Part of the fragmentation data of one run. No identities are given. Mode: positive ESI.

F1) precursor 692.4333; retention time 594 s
[108.9959,31]
[140.1095,59]
[161.0951,42]
[191.1466,31]
[307.2270,36]
[311.1919,45]
[315.1901,45]
[317.3086,33]
[322.1518,53]
[335.1756,37]
[337.1544,33]
[339.3271,34]
[356.1951,38]
[364.2557,33]
[373.2648,32]
[374.2097,49]
[375.2331,43]
[375.2888,36]
[378.1872,36]
[393.2244,50]
[396.1911,1000]
[397.1954,330]
[397.2711,42]
[398.1883,350]
[399.1902,44]
[399.2403,37]
[400.1801,36]
[401.1969,36]
[674.4156,38]
[675.4460,34]
[676.4147,34]
[688.4018,46]
[689.4003,103]
[689.5321,41]
[690.1968,103]
[690.3995,184]

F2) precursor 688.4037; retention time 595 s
[91.0483,67]
[106.0736,68]
[133.0664,68]
[134.1005,52]
[216.1312,77]
[289.1807,93]
[306.1724,49]
[315.1943,100]
[329.1727,55]
[334.1199,61]
[335.1344,68]
[340.2932,51]
[356.1988,70]
[364.1638,54]
[365.1646,52]
[366.1694,60]
[369.2039,48]
[374.2695,55]
[375.2295,80]
[378.1899,58]
[396.1901,1000]
[397.1959,101]
[398.1880,123]
[399.1927,74]
[534.3569,82]
[549.2664,50]
[684.4757,75]
[684.5195,49]
[685.3287,49]
[685.3722,75]
[686.0740,68]
[688.3987,434]

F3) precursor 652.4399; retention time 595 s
[123.0774,41]
[140.1069,83]
[172.1294,66]
[187.1385,42]
[309.2058,33]
[333.1847,34]
[335.2255,52]
[336.2785,117]
[336.7790,89]
[337.1667,30]
[337.2816,33]
[339.1219,39]
[339.2858,1000]
[340.2914,139]
[341.2909,56]
[374.2061,60]
[432.3305,36]
[494.4194,53]
[494.9220,50]
[496.8183,30]
[515.2612,39]
[634.3696,31]
[649.4556,31]
[652.4333,88]

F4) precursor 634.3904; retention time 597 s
[95.0878,53]
[140.1063,133]
[141.1085,81]
[141.1638,44]
[167.1086,58]
[174.0659,59]
[179.1322,63]
[205.1181,44]
[289.1783,39]
[291.1932,81]
[299.2951,109]
[316.1890,45]
[317.3064,1000]
[318.3075,162]
[319.3195,54]
[321.2269,46]
[336.2712,52]
[360.2060,49]
[364.1626,39]
[375.2618,72]
[396.1959,83]
[407.2788,70]
[446.3373,43]
[473.7859,52]
[479.2321,61]
[493.2542,52]
[524.2969,44]
[631.3859,66]
[631.4334,93]
[632.3705,193]
[632.4333,115]
[634.3855,278]

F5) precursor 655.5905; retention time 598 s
[140.1060,165]
[158.1167,36]
[162.0870,50]
[313.1711,39]
[317.2100,60]
[336.2774,147]
[336.7774,92]
[339.2874,1000]
[340.2895,237]
[341.2861,84]
[342.1854,33]
[356.1952,36]
[364.1613,62]
[374.2094,38]
[376.2111,40]
[388.2789,37]
[494.9218,56]
[496.8405,31]
[652.4243,41]
[653.3428,32]
[653.4340,86]

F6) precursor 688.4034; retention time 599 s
[155.1067,60]
[163.1473,58]
[189.1653,64]
[236.1298,67]
[247.2423,64]
[319.2227,52]
[345.2115,47]
[371.2160,88]
[389.2768,46]
[396.1879,1000]
[397.1946,82]
[398.1906,108]
[420.3362,69]
[503.6776,70]
[527.8193,47]
[610.2502,82]
[616.4024,51]
[649.4578,51]
[685.2961,54]
[685.3861,47]
[686.3752,43]
[686.4857,44]
[686.6090,45]

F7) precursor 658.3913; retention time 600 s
[95.0527,42]
[121.0669,36]
[121.1007,35]
[131.0863,40]
[140.1071,122]
[141.0494,50]
[162.0887,86]
[168.0827,36]
[175.1565,35]
[186.1197,36]
[239.1508,37]
[269.1415,57]
[283.0315,36]
[299.1987,96]
[300.1953,41]
[313.1758,87]
[317.1749,30]
[317.2096,187]
[339.2888,60]
[340.2976,47]
[364.1635,197]
[365.1706,81]
[366.1605,95]
[460.2969,41]
[501.2733,85]
[503.2831,69]
[519.2836,166]
[520.2808,42]
[588.2878,42]
[650.8651,35]
[655.3414,30]
[655.3866,39]
[656.3633,92]
[656.4538,60]
[656.6533,30]
[658.3839,1000]

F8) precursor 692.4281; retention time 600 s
[140.1073,140]
[191.1098,100]
[236.1288,86]
[246.0835,81]
[268.7653,85]
[282.1455,80]
[317.2051,100]
[322.1536,59]
[330.1073,88]
[374.2038,80]
[378.1748,69]
[390.2793,62]
[396.1895,889]
[397.1917,362]
[397.2397,54]
[398.1848,321]
[413.2696,61]
[570.3949,88]
[605.4081,54]
[606.4448,55]
[615.3781,61]
[631.4045,54]
[688.3864,77]
[689.3906,173]
[690.1841,135]
[690.2424,62]
[690.4078,1000]
[692.4227,901]

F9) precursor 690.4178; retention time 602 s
[123.0776,55]
[133.0987,37]
[135.1105,58]
[140.1078,57]
[171.1214,46]
[185.0815,31]
[201.0894,32]
[236.1250,87]
[288.0997,38]
[295.2323,40]
[317.2064,88]
[322.1497,100]
[333.1498,41]
[345.2091,38]
[348.2563,29]
[356.1941,75]
[374.2023,33]
[376.2077,61]
[379.1812,34]
[380.1782,50]
[387.2191,34]
[396.1482,34]
[396.1911,951]
[397.1940,119]
[398.1875,308]
[399.1855,58]
[484.2873,38]
[506.4131,38]
[519.9059,38]
[551.3177,29]
[618.1305,44]
[631.4454,30]
[678.9293,29]
[687.4279,35]
[688.3943,238]
[690.4092,1000]

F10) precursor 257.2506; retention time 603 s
[60.0848,72]
[103.0752,159]
[107.0868,65]
[109.1012,49]
[111.1179,73]
[135.1227,75]
[145.1236,117]
[149.1314,85]
[153.1215,64]
[159.1398,113]
[163.1471,82]
[173.1540,103]
[187.1693,53]
[215.1950,48]
[219.2143,80]
[257.2483,1000]

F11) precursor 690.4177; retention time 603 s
[109.1036,36]
[140.1100,42]
[145.1043,30]
[149.0999,43]
[158.1205,47]
[190.1498,43]
[260.1259,31]
[260.7533,38]
[317.2072,27]
[318.2143,26]
[319.1984,53]
[359.1979,30]
[365.2986,76]
[374.2142,62]
[375.2125,25]
[383.1899,39]
[396.1924,653]
[397.1920,141]
[398.1914,235]
[399.1943,46]
[497.3643,48]
[540.3646,58]
[571.4124,36]
[621.4102,29]
[629.4302,40]
[653.4000,38]
[673.4371,30]
[676.6113,38]
[687.3695,38]
[687.4332,33]
[688.3965,155]
[690.4130,1000]

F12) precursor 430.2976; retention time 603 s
[90.9847,79]
[319.1685,51]
[427.3029,104]
[427.3373,148]
[428.2043,65]
[428.3600,154]
[430.2924,1000]

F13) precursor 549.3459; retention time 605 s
[105.0663,66]
[109.0978,68]
[133.0641,34]
[153.0870,45]
[161.0598,35]
[179.1184,36]
[188.1462,37]
[189.0499,63]
[192.1258,45]
[199.0589,35]
[199.1154,46]
[207.0643,31]
[216.1461,45]
[223.0659,50]
[224.1484,59]
[225.0776,64]
[237.1867,50]
[265.0645,84]
[276.1584,44]
[295.2304,44]
[303.2279,50]
[313.2054,46]
[323.2492,46]
[331.2108,53]
[377.1954,102]
[378.1900,49]
[435.3799,45]
[437.2167,42]
[465.3117,47]
[489.3177,57]
[546.3798,68]
[546.4153,121]
[547.3716,89]
[547.4724,46]
[547.4959,41]
[549.3411,1000]

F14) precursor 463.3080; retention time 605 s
[149.0231,51]
[189.1028,108]
[205.1239,90]
[219.0960,120]
[335.2140,59]
[351.1779,139]
[365.2904,65]
[422.3131,74]
[424.3296,82]
[461.2937,240]
[461.3631,78]
[463.3043,1000]

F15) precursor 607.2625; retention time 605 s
[140.1066,224]
[141.1120,52]
[167.1179,78]
[173.1345,46]
[185.0803,57]
[214.1170,48]
[278.2608,65]
[293.2094,89]
[305.1350,64]
[308.1433,87]
[324.2106,55]
[329.1847,43]
[331.1826,106]
[331.2304,48]
[332.1909,74]
[350.2097,65]
[427.2803,65]
[463.2162,72]
[466.3401,53]
[503.2529,93]
[505.2324,69]
[535.2436,84]
[547.2293,90]
[548.2407,82]
[550.2527,46]
[575.2250,59]
[579.2374,52]
[585.4103,54]
[589.4096,54]
[593.4105,72]
[604.3937,79]
[604.4650,50]
[605.3573,77]
[605.4007,72]
[605.5714,86]
[607.2568,1000]

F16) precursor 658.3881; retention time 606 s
[107.0859,34]
[121.1012,26]
[140.1068,107]
[145.0982,28]
[149.0951,26]
[162.0874,77]
[163.0911,27]
[173.0938,29]
[187.1115,29]
[299.1931,31]
[313.2058,46]
[315.1932,494]
[316.1981,176]
[317.2044,96]
[318.2113,29]
[331.2234,31]
[364.1635,205]
[365.1660,64]
[365.2989,28]
[366.1668,63]
[367.1674,37]
[370.2147,29]
[399.2285,37]
[400.2574,35]
[404.3388,32]
[413.3427,28]
[413.8471,33]
[501.2670,27]
[503.2668,34]
[517.2710,89]
[518.2676,43]
[519.2761,62]
[520.2695,27]
[655.4811,32]
[656.3687,847]
[658.3788,1000]

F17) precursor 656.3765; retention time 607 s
[140.1059,81]
[162.0882,35]
[172.0096,21]
[257.2005,22]
[299.1975,23]
[304.0622,21]
[315.1926,451]
[316.1956,125]
[317.2093,40]
[356.1965,35]
[362.2410,23]
[364.1642,134]
[365.1689,52]
[366.1626,36]
[374.2049,19]
[376.2040,24]
[380.2946,32]
[390.2488,22]
[399.2457,33]
[400.2440,19]
[400.6618,19]
[422.3512,23]
[444.7624,19]
[501.2739,20]
[517.2708,113]
[518.2731,34]
[519.2721,62]
[577.2695,25]
[593.2136,20]
[639.4380,21]
[653.3916,28]
[653.4335,28]
[654.3584,41]
[654.3787,29]
[654.4381,41]
[656.3676,1000]

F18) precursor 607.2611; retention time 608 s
[96.0949,50]
[118.0746,54]
[120.0820,54]
[123.0748,55]
[140.1062,193]
[148.8448,50]
[158.1078,55]
[220.1259,53]
[227.1394,45]
[234.1528,46]
[251.1950,37]
[277.2165,50]
[307.1958,51]
[308.1533,98]
[320.2224,42]
[333.2549,53]
[342.1743,43]
[348.1989,50]
[348.7669,51]
[391.2473,55]
[473.1847,35]
[475.0052,55]
[475.2199,78]
[493.1894,36]
[493.2323,77]
[496.2935,59]
[503.2301,70]
[519.1816,70]
[533.2354,39]
[535.2286,37]
[547.2305,121]
[604.4920,107]
[605.3802,124]
[605.4377,64]
[605.4480,96]
[607.2540,1000]

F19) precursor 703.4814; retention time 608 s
[140.1071,94]
[147.1202,62]
[149.0949,103]
[165.1266,62]
[192.1340,65]
[195.0922,65]
[229.1438,67]
[263.1620,59]
[297.1454,63]
[301.2094,84]
[313.1499,93]
[322.2521,66]
[335.2211,157]
[337.2269,62]
[345.1819,60]
[357.6813,82]
[363.2086,101]
[364.1719,57]
[365.3013,932]
[366.2990,97]
[374.2049,98]
[375.2014,77]
[377.2099,64]
[391.2513,119]
[405.3090,97]
[430.2986,64]
[463.3314,84]
[481.2849,65]
[684.4552,64]
[687.5162,97]
[700.4288,68]
[700.4457,95]
[700.4639,66]
[701.4381,109]
[701.4915,140]
[703.4737,1000]

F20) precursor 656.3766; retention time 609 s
[123.0782,31]
[140.1075,71]
[162.0868,48]
[166.9860,24]
[215.1385,24]
[291.2104,21]
[299.2017,21]
[301.2073,20]
[315.1932,427]
[316.1961,113]
[317.2061,59]
[320.1814,20]
[364.1639,140]
[365.1685,27]
[366.1658,44]
[370.2191,23]
[374.2090,31]
[380.1631,22]
[397.2282,24]
[401.2333,24]
[413.3503,29]
[501.2745,41]
[517.2661,75]
[518.2798,41]
[519.2715,47]
[520.2803,29]
[635.3848,19]
[636.3733,28]
[636.4086,26]
[653.1813,19]
[653.3885,39]
[653.4247,53]
[654.3590,43]
[654.3901,44]
[654.4321,61]
[656.3694,1000]

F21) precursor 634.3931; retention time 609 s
[98.0597,40]
[123.0789,55]
[140.1077,1000]
[141.1113,101]
[158.1170,62]
[159.1199,42]
[177.1283,191]
[178.1356,30]
[205.0876,52]
[257.1913,65]
[275.1997,102]
[291.1916,65]
[293.2104,36]
[306.2060,32]
[324.2171,33]
[331.2157,83]
[342.1859,74]
[360.1958,42]
[365.1613,34]
[375.2087,35]
[403.2102,46]
[463.2255,44]
[538.3100,48]
[551.4396,53]
[552.4270,36]
[575.3549,52]
[602.4003,32]
[616.3694,60]
[618.3880,43]
[619.4155,31]
[620.3903,36]
[632.3684,125]
[634.3860,435]

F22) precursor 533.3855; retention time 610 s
[149.0948,24]
[161.1054,38]
[162.1021,31]
[164.1157,40]
[185.1336,35]
[223.0639,44]
[245.1173,59]
[246.1180,43]
[247.1290,23]
[250.1798,84]
[279.2297,25]
[285.0092,35]
[301.2234,28]
[324.2189,42]
[353.2695,62]
[413.8500,40]
[415.3362,36]
[423.2085,25]
[456.2457,26]
[471.2524,29]
[485.1878,24]
[501.2320,25]
[505.2623,25]
[515.2451,70]
[515.4153,48]
[516.2502,56]
[516.3766,25]
[530.3539,29]
[531.2422,25]
[531.3271,36]
[531.3647,51]
[531.4484,47]
[533.3815,1000]

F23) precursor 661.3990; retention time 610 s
[109.0999,80]
[132.0865,68]
[133.1010,72]
[137.0557,47]
[140.1072,137]
[141.1133,50]
[186.1280,69]
[247.1643,48]
[251.1748,54]
[263.1835,72]
[290.1999,48]
[295.2264,47]
[301.2167,56]
[315.1955,157]
[316.1944,108]
[317.2078,104]
[318.2152,57]
[319.2254,52]
[333.2072,58]
[364.1624,117]
[365.1721,57]
[366.1569,153]
[404.3374,73]
[409.1983,58]
[413.3404,48]
[413.8472,67]
[414.8581,48]
[422.3642,68]
[422.4635,55]
[492.2237,58]
[502.2721,57]
[542.0023,47]
[658.3755,1000]
[659.2081,48]
[659.3814,675]
[661.3925,284]

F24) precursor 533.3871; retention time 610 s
[119.0883,62]
[163.1122,38]
[203.1008,27]
[204.1111,33]
[223.1042,27]
[229.1605,29]
[231.0925,25]
[244.1283,25]
[245.1167,69]
[246.1148,24]
[250.1784,38]
[251.1888,23]
[263.1298,23]
[279.1592,18]
[279.2362,21]
[311.2609,29]
[320.9327,24]
[321.2071,26]
[325.2138,31]
[353.2640,68]
[454.1169,31]
[457.8683,25]
[471.2598,31]
[472.2509,21]
[489.2737,24]
[500.2183,27]
[505.2425,42]
[515.2424,89]
[515.4141,27]
[516.2419,50]
[517.2621,29]
[518.2321,24]
[530.3564,34]
[531.3494,27]
[531.4493,29]
[533.3822,1000]

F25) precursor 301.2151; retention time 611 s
[109.1023,68]
[111.1166,64]
[126.1010,66]
[152.1523,48]
[239.2362,99]
[240.2398,384]
[241.2377,94]
[257.2457,124]
[258.2502,1000]
[259.2522,136]
[260.2555,86]
[276.2617,135]

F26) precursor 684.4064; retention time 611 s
[105.0705,68]
[121.0969,93]
[140.1085,189]
[177.0912,92]
[183.1473,97]
[201.1024,73]
[201.1301,89]
[205.0413,92]
[214.1129,82]
[277.2147,104]
[283.2141,111]
[325.2038,103]
[337.3008,99]
[345.1700,83]
[351.2513,108]
[359.2065,131]
[364.1631,133]
[366.1561,137]
[366.2980,81]
[369.2622,96]
[369.3027,79]
[396.1859,103]
[409.3455,101]
[427.3538,79]
[428.3628,105]
[463.2075,82]
[545.2914,99]
[549.3751,99]
[629.4106,137]
[643.4318,109]
[646.4174,89]
[663.4728,85]
[681.4091,189]
[681.4691,105]
[682.3951,168]
[684.4028,1000]

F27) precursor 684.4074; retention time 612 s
[140.1062,104]
[162.0884,118]
[172.1411,70]
[190.1473,53]
[193.1602,57]
[199.1464,110]
[208.1024,68]
[219.2150,68]
[295.2240,103]
[296.2180,60]
[300.1510,55]
[305.1434,65]
[318.1764,60]
[345.2377,58]
[348.1876,88]
[351.2525,56]
[356.2045,82]
[364.1598,129]
[364.2165,61]
[365.1803,48]
[366.1647,99]
[396.1862,91]
[430.2985,97]
[528.2888,58]
[542.3121,85]
[545.2981,92]
[576.2873,60]
[598.2069,50]
[667.3995,57]
[673.3564,51]
[681.3645,123]
[681.4084,120]
[681.4859,57]
[682.2726,70]
[682.3901,106]
[684.3979,1000]

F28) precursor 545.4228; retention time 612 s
[96.0896,72]
[140.1061,149]
[161.0609,62]
[179.0702,89]
[181.0859,72]
[189.0553,90]
[207.0657,102]
[225.0763,203]
[243.0812,77]
[265.7059,72]
[289.1757,50]
[306.1569,79]
[333.2620,70]
[342.1738,48]
[355.2056,64]
[377.1899,123]
[434.2541,58]
[435.2600,55]
[437.2157,67]
[457.4935,82]
[488.7832,71]
[489.3150,74]
[517.3450,56]
[526.3633,53]
[527.3693,48]
[543.2798,82]
[543.3522,72]
[545.4152,1000]

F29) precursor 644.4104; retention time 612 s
[92.9471,93]
[109.1018,129]
[115.9234,90]
[119.0881,108]
[140.1059,1000]
[157.0956,62]
[159.1038,74]
[167.1043,79]
[172.1363,131]
[187.1440,112]
[218.1563,89]
[244.9942,59]
[246.9765,83]
[285.2191,184]
[286.2267,65]
[289.1990,66]
[301.1595,91]
[303.1887,110]
[320.2310,81]
[341.1951,101]
[342.1826,70]
[344.1801,125]
[352.1977,84]
[360.1955,124]
[361.2056,76]
[374.2063,60]
[396.1917,365]
[398.1815,103]
[428.2958,80]
[455.3292,60]
[524.3362,87]
[612.4049,62]
[641.3663,96]
[641.4216,177]
[642.3591,86]
[642.4321,111]

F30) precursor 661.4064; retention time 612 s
[140.1056,65]
[141.1061,31]
[315.1924,246]
[316.1989,68]
[317.2005,40]
[366.1628,93]
[519.2687,69]
[520.2731,33]
[657.3653,119]
[658.3696,1000]
[658.4874,33]
[659.3689,464]

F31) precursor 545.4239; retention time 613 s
[140.1140,98]
[185.1145,50]
[189.0519,36]
[189.1358,36]
[207.0724,36]
[225.0789,47]
[227.0907,47]
[243.0782,32]
[377.1958,38]
[385.1748,44]
[432.2265,34]
[489.3259,45]
[500.2199,58]
[542.3253,56]
[545.4171,1000]

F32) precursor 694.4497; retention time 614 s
[95.0848,31]
[114.0618,38]
[121.1028,39]
[140.1056,57]
[159.0863,27]
[162.0863,29]
[172.1340,26]
[175.0700,34]
[182.0964,27]
[236.1303,28]
[264.1744,27]
[295.2218,27]
[321.2450,30]
[322.1525,28]
[333.2011,48]
[354.1623,28]
[356.1979,38]
[365.2899,34]
[367.3020,32]
[396.1906,678]
[397.1929,197]
[398.1890,290]
[399.1923,27]
[399.6721,41]
[427.1889,26]
[492.2333,52]
[548.4413,25]
[576.3307,32]
[580.3412,25]
[620.4088,44]
[621.4091,49]
[641.2670,44]
[690.4056,84]
[691.4208,113]
[692.4147,108]
[694.4420,1000]

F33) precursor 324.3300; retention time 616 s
[95.0918,57]
[121.0999,63]
[123.1162,88]
[135.1151,45]
[149.1329,51]
[156.1396,55]
[177.1644,52]
[181.1568,99]
[247.2417,199]
[265.2561,242]
[266.2514,46]
[283.2595,43]
[284.2909,70]
[285.2776,54]
[321.2161,43]
[324.3252,1000]

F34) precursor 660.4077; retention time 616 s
[109.1013,74]
[123.0811,35]
[139.0470,44]
[140.1069,162]
[162.0954,51]
[277.0965,47]
[283.2032,46]
[293.1638,54]
[315.1968,55]
[316.2019,70]
[319.2278,73]
[320.2338,33]
[327.2420,47]
[363.2353,38]
[364.1675,77]
[365.1649,80]
[366.1606,56]
[376.2060,34]
[380.2125,29]
[382.1766,31]
[411.2699,57]
[503.2973,49]
[505.2856,37]
[508.7669,44]
[518.2829,31]
[522.3120,64]
[529.3297,38]
[536.3353,30]
[563.3823,44]
[583.3992,70]
[615.2676,55]
[656.3619,60]
[657.3726,185]
[657.4950,90]
[658.3732,315]
[660.4017,1000]

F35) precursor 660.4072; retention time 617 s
[107.0882,50]
[109.1000,66]
[134.1611,47]
[140.1043,60]
[147.0820,47]
[162.0931,46]
[183.1153,47]
[195.1195,48]
[250.1534,60]
[260.9496,50]
[265.0781,50]
[269.9312,46]
[298.1497,58]
[319.2191,69]
[321.2155,35]
[358.2068,47]
[364.1657,84]
[365.1697,97]
[366.1634,168]
[377.2376,34]
[396.1762,44]
[398.1850,41]
[410.3383,47]
[456.2153,48]
[481.2269,39]
[503.3002,78]
[519.2532,35]
[520.2739,55]
[522.3145,76]
[561.4934,37]
[598.3996,62]
[656.3694,74]
[657.3683,93]
[657.4085,129]
[658.3736,238]
[660.4000,1000]

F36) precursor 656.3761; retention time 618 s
[123.0822,450]
[125.0627,473]
[136.9233,496]
[140.1071,922]
[140.9057,535]
[158.1105,349]
[162.0866,604]
[163.0755,488]
[172.1339,403]
[173.1420,403]
[175.1306,767]
[217.1925,333]
[237.1932,457]
[247.1929,535]
[256.1210,442]
[303.1239,488]
[315.1944,821]
[319.2152,372]
[356.1991,690]
[364.1661,1000]
[371.7765,488]
[374.2182,511]
[379.2167,349]
[396.2038,364]
[398.1796,558]
[503.2954,380]
[504.2928,333]
[521.2945,744]
[641.3831,636]
[653.3020,636]
[653.3547,550]
[653.4100,418]
[653.5018,705]
[654.2973,388]
[654.3952,473]
[654.4514,403]

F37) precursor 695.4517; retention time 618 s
[107.0824,86]
[190.1419,67]
[191.9222,107]
[222.0960,111]
[288.1514,77]
[289.1691,114]
[301.1395,67]
[318.2013,67]
[319.1579,102]
[324.1496,83]
[361.2185,70]
[365.3121,74]
[366.3008,79]
[374.2076,90]
[376.1956,121]
[378.1848,121]
[381.3000,81]
[396.1891,663]
[397.1915,260]
[398.1899,278]
[399.1958,116]
[417.2603,105]
[530.2669,77]
[654.3368,111]
[660.3945,125]
[660.4474,130]
[678.6833,104]
[691.4165,118]
[691.4703,127]
[692.4105,399]
[693.3284,81]
[693.4238,353]
[695.4438,1000]

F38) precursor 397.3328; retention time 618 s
[119.0884,49]
[131.0837,49]
[150.0243,54]
[161.1367,33]
[173.0990,54]
[185.0906,60]
[185.1352,33]
[209.0077,49]
[215.1384,41]
[237.2208,49]
[245.2300,49]
[279.1311,61]
[395.2675,55]
[397.3295,1000]

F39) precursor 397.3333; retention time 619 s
[105.0668,55]
[109.1005,27]
[117.0697,56]
[131.0814,28]
[133.0688,45]
[145.1044,34]
[147.1223,36]
[149.1314,36]
[173.0964,33]
[185.1349,30]
[191.1066,28]
[201.1271,24]
[373.2267,40]
[379.3248,24]
[395.2183,41]
[395.2735,75]
[395.3071,29]
[397.3279,1000]

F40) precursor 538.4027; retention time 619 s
[148.0889,165]
[219.0650,145]
[265.2558,130]
[268.1498,110]
[290.2352,113]
[535.2682,411]
[535.3978,211]
[535.4636,178]
[536.2709,349]
[538.3950,1000]

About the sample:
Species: Cyanobacteria
Acquired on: maXis
Study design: A crude extract library of field-collected marine cyanobacteria from Panama and the Red Sea, profiled by LC-MS/MS for natural product discovery. Each run is a different field collection, with no designed comparison between groups.
Preparation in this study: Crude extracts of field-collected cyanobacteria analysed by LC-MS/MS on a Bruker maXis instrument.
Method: maXis LC-MS/MS
Material: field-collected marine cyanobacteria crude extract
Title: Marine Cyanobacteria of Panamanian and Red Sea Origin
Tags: cyanobacteria
Accession: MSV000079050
